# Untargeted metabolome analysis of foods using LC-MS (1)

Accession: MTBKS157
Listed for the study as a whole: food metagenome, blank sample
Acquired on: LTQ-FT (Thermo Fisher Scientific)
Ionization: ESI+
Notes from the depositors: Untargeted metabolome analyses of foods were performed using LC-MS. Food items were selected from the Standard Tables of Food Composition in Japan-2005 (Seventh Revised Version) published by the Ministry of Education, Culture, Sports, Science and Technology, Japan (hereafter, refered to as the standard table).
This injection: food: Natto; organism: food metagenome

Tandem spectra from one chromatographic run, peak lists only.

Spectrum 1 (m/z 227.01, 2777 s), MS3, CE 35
strong (>30%): 199.0758

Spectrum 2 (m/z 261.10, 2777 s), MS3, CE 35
strong (>30%): 233.1615

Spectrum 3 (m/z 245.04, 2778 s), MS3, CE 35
strong (>30%): 217.0743
weak (<5%): 120.1271

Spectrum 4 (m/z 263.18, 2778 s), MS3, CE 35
strong (>30%): 166.1303 217.2094
medium (5-30%): 116.0122 201.2345 245.0607
weak (<5%): 120.0507 198.9804

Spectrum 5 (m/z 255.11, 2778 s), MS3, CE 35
strong (>30%): 136.8967 199.0426 227.1651
medium (5-30%): 144.9799 181.0847 185.1170 200.0455 209.1284 211.1226 228.1300 237.0455
weak (<5%): 132.9142 137.9990 157.0554 165.2112 238.1189

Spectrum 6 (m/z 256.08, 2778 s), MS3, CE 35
strong (>30%): 136.9808 138.0849 145.0220 199.0597 200.1549 227.0855 228.2444 238.0754
medium (5-30%): 133.0563 158.0314 172.2209 182.0410 209.0868 210.1608 236.9883
weak (<5%): 89.0582 134.0418 141.0986 141.9358 145.9555 149.1042 154.0546 165.7928 185.1645 186.1152 211.8895 213.1822 214.0188 220.3626

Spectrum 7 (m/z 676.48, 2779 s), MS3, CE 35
strong (>30%): 464.2811 563.3749 648.4868
medium (5-30%): 323.3412 351.1684 436.3761 577.4205 579.4007 658.4803
weak (<5%): 252.1813 367.2108 368.1739 535.5971 547.5988 631.4542

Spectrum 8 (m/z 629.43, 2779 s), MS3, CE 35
strong (>30%): 323.2411 351.2055
medium (5-30%): 279.1725 532.2858
weak (<5%): 226.1202 252.0963 254.1740 448.3820 466.4159 542.3856

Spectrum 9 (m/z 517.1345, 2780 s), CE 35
strong (>30%): 255.0589

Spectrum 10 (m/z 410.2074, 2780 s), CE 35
strong (>30%): 217.1507 245.0827 263.1835
medium (5-30%): 166.0202 392.1522
weak (<5%): 120.0321

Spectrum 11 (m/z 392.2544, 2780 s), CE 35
strong (>30%): 227.0659
medium (5-30%): 199.1069 261.0149
weak (<5%): 233.1617 374.1124

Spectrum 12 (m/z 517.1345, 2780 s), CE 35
strong (>30%): 255.0960
medium (5-30%): 256.0937

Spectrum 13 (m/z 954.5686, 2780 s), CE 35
strong (>30%): 629.4413 630.4122 676.4862 677.5497
medium (5-30%): 351.3028 563.4293 742.3830 743.3804
weak (<5%): 464.4483 564.4454 648.5483

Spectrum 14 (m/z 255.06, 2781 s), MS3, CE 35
strong (>30%): 136.9826 199.0023 227.1326
medium (5-30%): 144.9075 157.0405 211.0766 237.0775
weak (<5%): 164.9874 180.9247 184.9967 193.1147 212.9954

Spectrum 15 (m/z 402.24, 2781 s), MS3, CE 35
strong (>30%): 255.1730 384.3917
medium (5-30%): 156.4151 183.2292 303.2549 331.4296

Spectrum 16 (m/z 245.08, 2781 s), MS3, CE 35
strong (>30%): 217.1383
weak (<5%): 119.9776

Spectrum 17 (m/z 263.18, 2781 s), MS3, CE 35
strong (>30%): 116.0478 165.9589 217.1326 245.0683
medium (5-30%): 120.0778 135.1753 201.1010
weak (<5%): 245.9846

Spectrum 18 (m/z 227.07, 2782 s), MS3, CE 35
strong (>30%): 199.0521

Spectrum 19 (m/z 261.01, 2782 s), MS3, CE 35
strong (>30%): 233.1298

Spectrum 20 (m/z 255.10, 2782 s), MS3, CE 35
strong (>30%): 136.9873 199.0396 227.0811
medium (5-30%): 145.0664 184.9193 200.1422 228.1788 237.0753
weak (<5%): 133.0439 156.9187 165.1146 181.0739 209.1852 211.0824 238.1138

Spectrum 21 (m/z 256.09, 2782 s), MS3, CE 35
strong (>30%): 136.8969 137.9944 199.0114 200.0313 228.1396 238.0723
medium (5-30%): 146.0647 182.0195 186.0653 212.0277 212.8057 227.0198
weak (<5%): 108.8626 121.1488 145.1492 156.1551 158.2838 165.9726 170.2111 172.0431 181.1867 208.8312 209.9838 237.0907

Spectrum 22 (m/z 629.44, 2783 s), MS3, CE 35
strong (>30%): 323.2173 351.2205
medium (5-30%): 252.1917 279.1854 532.2734
weak (<5%): 226.0876 254.1109 352.2347 448.4604 466.3732 542.4976 611.3031

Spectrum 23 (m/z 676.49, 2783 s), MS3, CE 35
strong (>30%): 464.3148 563.3571 648.5124
medium (5-30%): 323.3205 351.1682 436.4151 577.3887 579.4886 658.5776
weak (<5%): 269.2024 535.5110 547.4937 561.4346 589.4915 631.2639 632.4025

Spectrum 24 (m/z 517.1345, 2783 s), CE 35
strong (>30%): 255.0817

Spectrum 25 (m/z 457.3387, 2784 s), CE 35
strong (>30%): 213.0233 245.2085 326.1672
medium (5-30%): 281.1315 340.1766 411.2511 439.1948
weak (<5%): 185.0695 227.0747 231.1955 341.2920 344.2582

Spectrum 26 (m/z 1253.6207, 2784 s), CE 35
strong (>30%): 374.1825 455.2460 508.2968 583.2479 610.5580 629.6003 762.5245 799.4125 854.5084 894.8837 905.8883 974.6896 1034.0088 1035.0470 1050.6938 1066.7632 1068.6934 1069.5548 1071.5552 1101.9419 1102.6650 1106.7175 1122.7012 1156.3414 1161.7560 1195.3821 1211.8505 1218.4668 1232.2776 1234.8137 1235.4264
medium (5-30%): 579.5493 741.5375 793.3566 939.8024 1236.5356

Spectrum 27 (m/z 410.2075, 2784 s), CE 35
strong (>30%): 217.0929 245.0962 263.1544
medium (5-30%): 166.0358 246.1924 264.1179 392.2068
weak (<5%): 120.0346 218.2318 393.2454

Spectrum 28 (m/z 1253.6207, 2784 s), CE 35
strong (>30%): 532.1394 547.7660 630.3467 669.9762 779.1237 795.2103 801.2363 819.5657 875.1447 919.7849 970.8477 974.3779 992.4709 994.5275 995.3057 1009.9143 1031.1040 1060.2864 1069.3132 1071.3547 1087.4139 1091.7949 1105.0089 1123.8516 1139.5573 1186.4205 1219.0737 1224.7117 1232.8672 1236.8137 1237.7468
medium (5-30%): 521.4028 756.7135 937.1810 984.7758 1105.6709

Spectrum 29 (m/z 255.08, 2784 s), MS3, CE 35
strong (>30%): 137.0233 199.0371 227.1318
medium (5-30%): 144.9598 164.9896 211.1441 237.1127
weak (<5%): 120.7962 132.9376 156.9635 170.9548 181.0981 185.0848 209.0790

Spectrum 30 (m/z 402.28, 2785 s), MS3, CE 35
strong (>30%): 255.2682 384.0691
medium (5-30%): 237.1423 303.3226 331.2663

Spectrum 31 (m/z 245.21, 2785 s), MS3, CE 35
strong (>30%): 85.9088 227.0854
medium (5-30%): 132.0079 199.1425
weak (<5%): 216.9246

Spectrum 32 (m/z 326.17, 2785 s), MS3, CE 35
strong (>30%): 213.0879 281.1337
weak (<5%): 185.0454 226.9640

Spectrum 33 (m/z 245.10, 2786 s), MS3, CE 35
strong (>30%): 217.0043
weak (<5%): 120.0264

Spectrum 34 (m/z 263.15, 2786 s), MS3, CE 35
strong (>30%): 166.0674 217.1155
medium (5-30%): 116.0181 120.1053 199.3406 245.0748 246.1490

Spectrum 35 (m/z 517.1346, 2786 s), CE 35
strong (>30%): 255.0861

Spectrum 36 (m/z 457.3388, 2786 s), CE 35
strong (>30%): 213.0338 245.1101 326.0960
medium (5-30%): 185.1738 281.1198 411.3054 439.2873
weak (<5%): 340.1284

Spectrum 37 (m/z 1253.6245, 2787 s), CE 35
strong (>30%): 630.4952 983.3768 993.6547 994.7754 1009.4662 1040.1249 1107.5864 1235.6558
medium (5-30%): 534.9513 620.3079 629.4484 653.6365 693.3177 714.4969 723.5813 746.1995 767.7301 786.4398 847.4648 880.9911 888.4248 903.5905 958.8378 973.6790 974.5345 977.5594 1010.3621 1024.6273 1027.6571 1069.1605 1089.6890 1117.9016 1150.3845 1164.2418 1234.4265 1241.1614

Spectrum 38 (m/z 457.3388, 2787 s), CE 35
strong (>30%): 245.0995 326.0946
medium (5-30%): 213.0440 246.1898 281.1180 327.1039 439.2328
weak (<5%): 185.1261 214.1506 282.2050 411.2872 440.2507

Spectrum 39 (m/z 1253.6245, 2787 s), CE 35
strong (>30%): 691.8032 714.2248 905.2305 940.5048 956.2314 970.9919 994.4443 1087.7771 1105.4958 1112.5426 1141.5820 1183.5493 1188.6753 1191.2173 1236.6923
medium (5-30%): 522.0276 537.3339 625.0825 630.6151 644.3701 753.3889 815.2018 828.8577 842.6565 849.4718 887.7128 891.5120 948.6191 1010.7784 1024.4404 1035.7682 1054.9304 1080.9558 1097.1287 1120.2654 1235.4729

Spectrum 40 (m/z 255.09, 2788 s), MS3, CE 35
strong (>30%): 136.9174 199.0873 227.1012
medium (5-30%): 145.0134 157.1219 181.0873 209.1680 211.0587 237.1731
weak (<5%): 131.1018 165.0679 171.0181
